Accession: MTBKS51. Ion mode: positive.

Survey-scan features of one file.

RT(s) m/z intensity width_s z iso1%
233 269.058 4.7e1 3 - -
233 403.117 5.0e1 3 - -
234 398.115 3.4e1 3 - -
234 758.224 3.4e1 3 - -
237 373.124 6.6e1 2 - -
237 741.222 1.1e2 3 1 36
238 595.162 5.9e1 4 - -
238 320.023 4.0e1 3 - -
238 209.070 3.9e1 4 - -
238 174.970 3.7e1 4 - -
239 409.109 1.2e2 4 1 25
239 433.110 1.2e2 3 1 30
239 664.105 9.9e1 3 - -
239 386.121 9.4e1 4 - -
239 635.153 8.0e1 3 - -
239 175.038 7.8e1 4 - -
239 432.180 7.4e1 4 - -
239 810.140 6.7e1 4 - -
239 525.203 3.8e1 4 - -
239 378.025 3.6e1 3 - -
239 1196.260 5.0e1 3 - -
239 369.112 4.7e1 4 - -
239 781.186 3.4e1 3 - -
240 338.006 4.1e1 2 - -
240 1257.368 7.2e1 5 1 66
241 225.148 1.0e2 3 - -
241 189.127 5.8e1 4 - -
241 163.113 4.5e1 2 - -
241 387.198 1.2e2 3 - -
241 409.182 4.4e1 3 - -
241 135.118 3.7e1 3 - -
242 355.119 5.7e1 2 - -
242 154.988 3.9e1 6 - -
243 787.233 4.9e1 4 1 54
244 111.984 3.5e1 14 - -
244 158.003 1.0e2 60 - -
244 154.992 3.6e1 4 - -
244 102.012 3.5e1 5 - -
245 182.974 4.4e1 4 - -
246 758.219 4.1e1 5 - -
247 110.018 3.3e1 24 - -
248 251.091 5.2e1 3 - -
249 698.625 4.1e1 4 1 60
250 354.118 9.1e1 4 - -
250 1347.352 3.8e1 2 - -
251 193.049 1.1e2 3 - -
252 193.052 1.3e2 5 - -
252 325.053 8.8e1 4 - -
252 326.060 5.5e1 3 - -
252 741.231 3.4e1 3 - -
253 162.096 6.3e1 4 - -
253 303.136 3.8e1 3 - -
255 648.080 6.2e1 3 - -
256 340.159 1.2e2 5 - -
256 231.051 6.8e1 3 - -
256 127.038 6.7e1 3 - -
256 669.206 3.3e1 2 - -
257 417.072 7.5e1 3 - -
258 449.106 1.2e2 4 - -
260 237.189 6.7e1 3 - -
260 251.088 4.3e1 4 - -
262 575.176 7.6e1 4 - -
262 741.225 7.6e1 5 1 41
263 128.952 7.6e1 35 - -
263 111.019 5.8e1 36 - -
263 315.132 3.4e1 3 - -
265 186.957 7.1e1 31 - -
266 512.205 3.6e1 2 - -
267 177.048 6.7e1 3 - -
267 422.027 5.7e1 5 - -
267 931.118 4.2e1 3 - -
268 421.015 1.1e2 4 - -
268 452.033 9.7e1 3 1 47
268 205.044 9.3e1 4 - -
268 206.051 9.1e1 3 - -
268 558.188 9.1e1 2 1 38
268 877.195 7.8e1 3 - -
268 534.995 5.6e1 3 - -
268 398.115 5.5e1 3 - -
268 532.993 3.4e1 4 - -
268 423.058 1.1e2 4 - -
268 479.081 6.8e1 3 - -
268 208.080 5.3e1 3 - -
268 397.111 4.1e1 3 - -
270 141.958 5.6e1 6 - -
272 741.221 3.6e1 4 - -
273 440.108 9.9e1 4 - -
273 441.122 5.8e1 3 - -
273 165.129 3.9e1 4 - -
274 154.989 4.7e1 25 - -
276 528.062 1.1e2 4 1 26
276 1064.195 4.5e1 3 1 75
276 1211.259 3.9e1 3 - -
276 674.122 7.9e1 3 1 41
276 287.054 5.0e1 4 - -
276 569.083 4.1e1 4 - -
277 632.081 9.9e1 4 - -
279 186.959 7.4e1 7 - -
279 503.192 1.2e2 4 1 32
279 369.125 4.9e1 5 - -
279 538.222 3.7e1 3 - -
280 341.139 4.2e1 4 - -
281 102.014 5.5e1 21 - -
281 219.100 1.1e2 3 - -
281 609.179 7.8e1 5 - -
282 783.307 5.5e1 4 - -
284 410.031 3.5e1 4 - -
284 154.992 3.8e1 5 - -
286 558.278 6.5e1 5 - -
287 558.284 7.3e1 9 - -
287 257.104 4.2e1 5 - -
288 450.198 8.6e1 5 - -
288 155.071 6.3e1 4 - -
288 355.118 1.1e2 6 1 32
288 457.108 9.1e1 4 - -
289 373.126 3.6e1 5 - -
289 182.973 3.4e1 4 - -
291 128.952 8.3e1 25 - -
292 229.977 7.7e1 11 - -
292 350.008 1.2e2 7 - -
292 512.203 1.2e2 4 - -
292 413.017 8.6e1 4 - -
292 351.015 8.3e1 5 - -
292 601.064 6.3e1 4 - -
293 512.210 1.1e2 6 - -
293 412.011 7.1e1 5 - -
293 1143.222 5.4e1 4 - -
293 426.153 5.1e1 4 - -
293 1070.172 4.8e1 3 - -
293 414.125 4.4e1 3 - -
293 1383.289 4.2e1 4 - -
293 541.118 4.0e1 4 - -
293 207.290 1.3e2 3 2 19
293 1073.167 1.1e2 5 - -
293 1021.251 8.6e1 3 1 59
293 695.154 8.1e1 3 - -
293 1413.253 8.0e1 3 - -
293 664.125 6.8e1 4 - -
293 589.110 4.6e1 4 - -
293 1071.192 3.8e1 3 - -
293 1089.163 3.7e1 3 1 81
293 1049.210 3.6e1 4 - -
293 252.071 3.4e1 4 - -
294 1038.273 1.3e2 4 1 52
294 1019.239 1.2e2 3 1 57
294 1059.162 1.2e2 4 1 70
294 665.129 9.9e1 4 - -
294 503.121 9.7e1 4 1 41
294 331.117 8.7e1 5 - -
294 1399.244 7.5e1 4 1 72
294 663.124 7.2e1 5 - -
294 696.165 6.7e1 3 - -
294 700.632 5.6e1 4 - -
294 776.097 5.6e1 4 1 45
294 1228.174 5.4e1 3 - -
294 499.081 5.2e1 3 - -
294 888.096 4.4e1 3 - -
294 619.079 8.7e1 5 - -
294 547.141 7.7e1 7 - -
294 326.062 6.8e1 6 - -
294 317.105 5.2e1 5 - -
294 1043.207 5.1e1 4 - -
294 731.147 4.0e1 4 - -
294 655.215 3.5e1 4 - -
294 661.136 3.3e1 4 - -
294 137.061 3.3e1 4 - -
295 147.045 1.3e2 4 - -
295 240.095 1.0e2 4 - -
295 419.155 7.7e1 4 - -
295 817.159 6.5e1 3 - -
295 1123.283 4.5e1 4 1 68
295 226.082 3.8e1 4 - -
295 179.071 1.2e2 4 - -
295 812.158 8.1e1 5 - -
295 469.182 5.5e1 4 - -
295 155.071 4.4e1 4 - -
295 438.036 3.7e1 6 - -
295 384.121 3.5e1 3 - -
296 464.208 9.6e1 4 1 35
296 365.170 7.9e1 3 - -
296 472.063 6.1e1 4 - -
296 251.185 4.8e1 7 - -
296 561.158 5.8e1 4 - -
296 473.073 5.0e1 4 - -
298 890.098 4.4e1 6 - -
298 690.084 3.4e1 3 - -
298 733.087 1.1e2 4 - -
298 327.071 6.8e1 10 - -
298 437.031 6.0e1 7 - -
298 718.056 5.2e1 5 - -
298 743.097 4.1e1 3 - -
298 749.081 3.9e1 3 - -
298 748.086 3.5e1 3 - -
298 399.006 3.2e1 4 - -
299 739.091 1.0e2 9 1 38
299 342.090 9.8e1 4 - -
299 355.063 6.6e1 5 - -
299 731.132 5.8e1 5 - -
299 732.081 5.7e1 5 - -
299 373.085 5.2e1 4 - -
